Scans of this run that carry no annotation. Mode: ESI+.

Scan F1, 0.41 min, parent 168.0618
<pre>
67.029, 4
69.045, 4
124.050, 100
125.053, 9
125.073, 5
126.055, 3
149.046, 5
150.028, 21
</pre>

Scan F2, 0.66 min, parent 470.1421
<pre>
138.064, 7
181.071, 100
182.072, 9
237.028, 7
255.038, 12
273.050, 26
399.083, 10
403.106, 6
417.093, 38
418.097, 7
</pre>

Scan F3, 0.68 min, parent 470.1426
<pre>
138.065, 7
181.071, 100
182.074, 6
237.028, 8
255.039, 11
273.050, 20
399.083, 9
403.104, 4
417.094, 32
418.096, 5
</pre>

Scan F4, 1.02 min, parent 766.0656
<pre>
145.045, 86
622.013, 5
644.012, 100
645.009, 13
</pre>

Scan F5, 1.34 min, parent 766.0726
<pre>
145.046, 100
146.050, 7
644.011, 97
645.014, 14
646.026, 4
</pre>

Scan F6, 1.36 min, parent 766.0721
<pre>
145.045, 100
146.061, 3
392.017, 3
622.034, 6
644.011, 76
645.014, 14
</pre>

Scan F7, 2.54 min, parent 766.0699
<pre>
145.046, 84
622.018, 5
644.012, 100
645.007, 12
</pre>

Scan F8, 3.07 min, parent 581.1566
<pre>
123.043, 32
139.037, 95
140.041, 6
147.043, 10
163.038, 6
165.053, 21
207.064, 13
287.054, 18
291.085, 100
292.089, 15
</pre>

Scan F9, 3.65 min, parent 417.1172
<pre>
120.080, 10
123.042, 49
127.038, 36
139.037, 51
151.037, 100
163.039, 32
191.033, 35
265.068, 41
285.075, 31
303.087, 15
</pre>

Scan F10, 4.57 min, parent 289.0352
<pre>
98.976, 8
116.986, 8
135.044, 5
149.013, 10
153.018, 14
161.013, 9
179.019, 6
287.055, 100
</pre>

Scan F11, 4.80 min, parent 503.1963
<pre>
219.015, 17
261.027, 19
263.061, 24
272.064, 25
279.037, 27
399.169, 23
399.666, 12
422.170, 100
422.670, 51
423.173, 18
</pre>

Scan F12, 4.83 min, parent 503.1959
<pre>
219.016, 19
237.025, 12
261.027, 17
263.058, 33
272.064, 28
279.036, 31
399.168, 24
422.168, 100
422.671, 48
423.174, 13
</pre>

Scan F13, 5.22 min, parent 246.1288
<pre>
161.020, 5
189.016, 12
217.012, 100
218.016, 15
232.036, 20
233.040, 3
235.020, 6
</pre>

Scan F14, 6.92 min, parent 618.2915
<pre>
265.007, 22
283.017, 59
339.289, 99
393.969, 20
441.237, 38
459.249, 23
475.991, 20
477.988, 30
540.004, 100
558.015, 33
</pre>

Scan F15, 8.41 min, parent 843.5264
<pre>
265.252, 14
339.288, 53
340.294, 12
353.263, 10
565.306, 20
603.535, 17
617.510, 100
618.513, 50
619.522, 11
843.530, 30
</pre>

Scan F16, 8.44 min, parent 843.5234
<pre>
265.251, 16
339.288, 66
340.293, 14
565.301, 25
579.277, 9
603.536, 24
617.512, 100
618.514, 42
619.516, 10
843.526, 33
</pre>

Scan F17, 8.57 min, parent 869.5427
<pre>
339.289, 6
379.280, 13
605.298, 15
643.527, 100
644.529, 46
645.534, 8
692.654, 7
710.666, 5
866.513, 12
869.547, 33
</pre>

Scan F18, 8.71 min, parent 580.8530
<pre>
309.279, 22
310.280, 11
580.853, 100
</pre>

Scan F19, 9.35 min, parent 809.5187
<pre>
146.981, 9
184.072, 100
237.217, 5
239.237, 5
549.487, 100
550.493, 40
551.495, 7
625.519, 7
749.511, 6
806.567, 5
</pre>

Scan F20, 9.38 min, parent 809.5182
<pre>
146.982, 6
184.073, 65
237.219, 6
239.233, 4
313.273, 5
549.487, 100
550.490, 41
551.494, 9
625.518, 6
749.514, 4
</pre>

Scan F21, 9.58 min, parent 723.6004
<pre>
723.602, 100
</pre>

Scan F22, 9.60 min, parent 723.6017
<pre>
723.601, 100
</pre>

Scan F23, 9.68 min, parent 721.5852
<pre>
148.996, 3
575.506, 3
576.503, 4
577.513, 23
578.516, 5
599.500, 8
600.518, 4
603.542, 4
621.485, 5
721.587, 100
</pre>

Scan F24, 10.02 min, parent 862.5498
<pre>
263.236, 5
265.253, 5
283.018, 18
284.022, 3
285.024, 3
339.288, 4
601.519, 100
602.523, 40
603.525, 12
859.524, 3
</pre>

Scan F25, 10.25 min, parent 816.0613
<pre>
175.134, 2
184.072, 32
185.075, 3
505.333, 3
563.387, 2
621.424, 2
812.622, 2
813.616, 3
814.552, 3
816.061, 100
</pre>

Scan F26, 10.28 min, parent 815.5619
<pre>
117.092, 2
184.072, 24
185.073, 2
389.250, 2
447.293, 2
505.337, 3
563.373, 3
812.622, 4
813.629, 3
815.562, 100
</pre>

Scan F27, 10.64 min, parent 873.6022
<pre>
157.100, 2
186.122, 2
505.333, 2
601.512, 2
679.464, 3
737.504, 2
795.536, 2
870.557, 2
871.637, 2
873.601, 100
</pre>

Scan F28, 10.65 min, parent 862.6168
<pre>
117.091, 13
175.132, 12
389.253, 15
447.294, 17
505.333, 21
563.377, 11
601.519, 100
602.523, 52
603.529, 16
679.461, 14
</pre>

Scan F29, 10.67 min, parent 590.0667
<pre>
251.127, 4
310.306, 5
380.246, 4
587.547, 20
588.555, 8
590.065, 100
</pre>

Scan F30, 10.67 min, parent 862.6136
<pre>
117.090, 20
175.131, 14
447.291, 19
505.332, 25
601.519, 100
602.523, 35
621.416, 20
679.457, 15
737.501, 23
795.545, 16
</pre>

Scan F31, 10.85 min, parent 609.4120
<pre>
283.263, 8
313.195, 4
447.291, 6
505.338, 4
609.412, 100
</pre>

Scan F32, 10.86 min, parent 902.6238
<pre>
175.130, 2
186.121, 2
305.981, 3
447.287, 2
563.373, 2
621.424, 3
679.468, 3
738.511, 2
853.585, 2
902.625, 100
</pre>

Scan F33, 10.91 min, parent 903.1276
<pre>
389.251, 2
447.293, 2
505.332, 2
563.377, 2
621.415, 2
679.461, 2
737.506, 2
795.544, 2
901.622, 2
903.126, 100
</pre>

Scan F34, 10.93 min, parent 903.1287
<pre>
157.122, 1
389.253, 2
447.291, 2
505.339, 2
563.376, 2
621.416, 2
679.457, 2
737.497, 2
795.542, 1
903.126, 100
</pre>

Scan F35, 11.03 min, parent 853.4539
<pre>
381.297, 6
403.279, 6
603.538, 4
625.517, 4
685.538, 100
686.544, 48
687.547, 11
</pre>

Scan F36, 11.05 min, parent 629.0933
<pre>
505.333, 3
629.093, 100
</pre>

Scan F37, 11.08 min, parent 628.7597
<pre>
117.091, 2
313.201, 2
389.252, 2
409.258, 2
447.293, 2
448.293, 2
467.301, 2
505.329, 2
563.378, 2
628.759, 100
</pre>

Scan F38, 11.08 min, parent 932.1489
<pre>
157.101, 1
389.249, 2
447.288, 2
563.369, 2
621.414, 2
679.463, 2
737.510, 1
911.622, 2
930.632, 3
932.147, 100
</pre>

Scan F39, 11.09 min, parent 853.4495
<pre>
283.019, 3
381.301, 7
403.279, 5
603.535, 4
625.518, 4
685.538, 100
686.541, 46
687.544, 11
</pre>

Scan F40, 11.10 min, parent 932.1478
<pre>
117.090, 1
447.291, 3
505.337, 2
563.373, 2
621.416, 2
737.502, 2
738.501, 1
795.547, 2
853.597, 1
932.147, 100
</pre>

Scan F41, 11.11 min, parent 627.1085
<pre>
117.089, 14
389.254, 19
409.265, 19
438.290, 20
447.297, 19
448.297, 15
563.376, 20
621.421, 29
622.421, 15
624.034, 100
</pre>

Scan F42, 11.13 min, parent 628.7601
<pre>
351.225, 2
380.248, 2
389.250, 1
438.288, 1
447.298, 2
467.306, 2
505.331, 2
563.379, 2
621.423, 1
628.760, 100
</pre>

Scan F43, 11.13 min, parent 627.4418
<pre>
380.245, 39
409.264, 50
438.785, 39
447.291, 66
496.329, 35
505.335, 42
563.366, 39
621.419, 46
622.424, 42
624.030, 100
</pre>

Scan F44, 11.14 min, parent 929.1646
<pre>
117.091, 35
175.130, 45
389.251, 60
447.291, 56
505.332, 57
563.375, 58
621.418, 78
622.428, 48
679.457, 100
737.506, 42
</pre>

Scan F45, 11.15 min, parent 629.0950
<pre>
117.090, 1
380.245, 2
409.262, 2
438.286, 2
447.296, 1
467.314, 1
505.339, 2
563.374, 2
621.414, 2
629.095, 100
</pre>

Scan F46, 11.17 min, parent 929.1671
<pre>
117.091, 69
175.130, 50
186.121, 62
505.337, 84
563.377, 91
621.422, 100
679.461, 93
737.507, 76
795.550, 66
853.588, 55
</pre>

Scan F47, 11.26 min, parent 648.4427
<pre>
563.385, 5
645.550, 4
646.548, 5
648.442, 100
</pre>

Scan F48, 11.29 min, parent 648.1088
<pre>
145.034, 2
233.174, 2
389.254, 4
438.284, 2
447.289, 2
505.336, 3
525.349, 2
621.424, 3
645.549, 4
648.106, 100
</pre>

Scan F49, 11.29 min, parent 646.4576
<pre>
389.252, 74
409.266, 64
409.766, 86
438.281, 54
438.784, 45
447.292, 100
563.371, 66
621.427, 55
</pre>

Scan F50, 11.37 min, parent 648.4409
<pre>
380.245, 1
389.248, 2
409.264, 1
438.285, 2
447.294, 1
505.333, 1
563.375, 2
645.543, 2
646.547, 3
648.441, 100
</pre>

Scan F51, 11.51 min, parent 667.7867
<pre>
262.250, 4
280.261, 5
298.274, 4
311.291, 20
312.295, 5
368.388, 5
648.635, 7
649.626, 6
650.634, 4
667.789, 100
</pre>

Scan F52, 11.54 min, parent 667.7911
<pre>
186.124, 2
280.261, 2
283.261, 2
298.272, 2
311.293, 9
409.262, 1
438.281, 2
467.303, 1
648.630, 4
667.790, 100
</pre>

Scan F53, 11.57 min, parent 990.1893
<pre>
186.124, 3
506.341, 2
621.426, 3
679.458, 3
737.502, 3
795.542, 3
796.545, 2
990.189, 100
</pre>

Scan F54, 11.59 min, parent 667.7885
<pre>
311.293, 3
389.249, 1
409.267, 2
438.284, 1
447.292, 1
467.307, 2
505.339, 1
563.383, 1
621.416, 2
667.789, 100
</pre>

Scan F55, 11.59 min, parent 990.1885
<pre>
186.123, 1
447.295, 2
563.386, 2
621.416, 2
679.457, 2
737.514, 1
795.543, 3
969.687, 2
988.672, 1
990.190, 100
</pre>

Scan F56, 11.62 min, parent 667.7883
<pre>
311.294, 3
380.243, 1
409.265, 1
447.294, 2
467.308, 1
496.329, 1
525.351, 1
563.378, 1
621.422, 1
667.789, 100
</pre>

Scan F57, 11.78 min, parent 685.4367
<pre>
685.437, 100
</pre>

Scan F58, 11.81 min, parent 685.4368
<pre>
685.437, 100
</pre>

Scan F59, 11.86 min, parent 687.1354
<pre>
438.288, 2
447.294, 2
505.337, 2
685.437, 44
687.136, 100
</pre>

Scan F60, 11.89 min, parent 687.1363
<pre>
389.252, 1
409.266, 1
438.290, 1
447.293, 1
467.308, 1
496.329, 1
621.421, 1
679.460, 1
685.435, 21
687.136, 100
</pre>

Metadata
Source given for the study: food metagenome
Acquired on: maXis
Setting: solid material, frozen
Method: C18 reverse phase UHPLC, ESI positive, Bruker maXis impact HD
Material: Nutrition_bar_or_meal_replacement_bar_NFS
Food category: food_source_complex
Extract: ethanol-water (19:1)
Title: GFOP - Food - Beverage - Data set 1
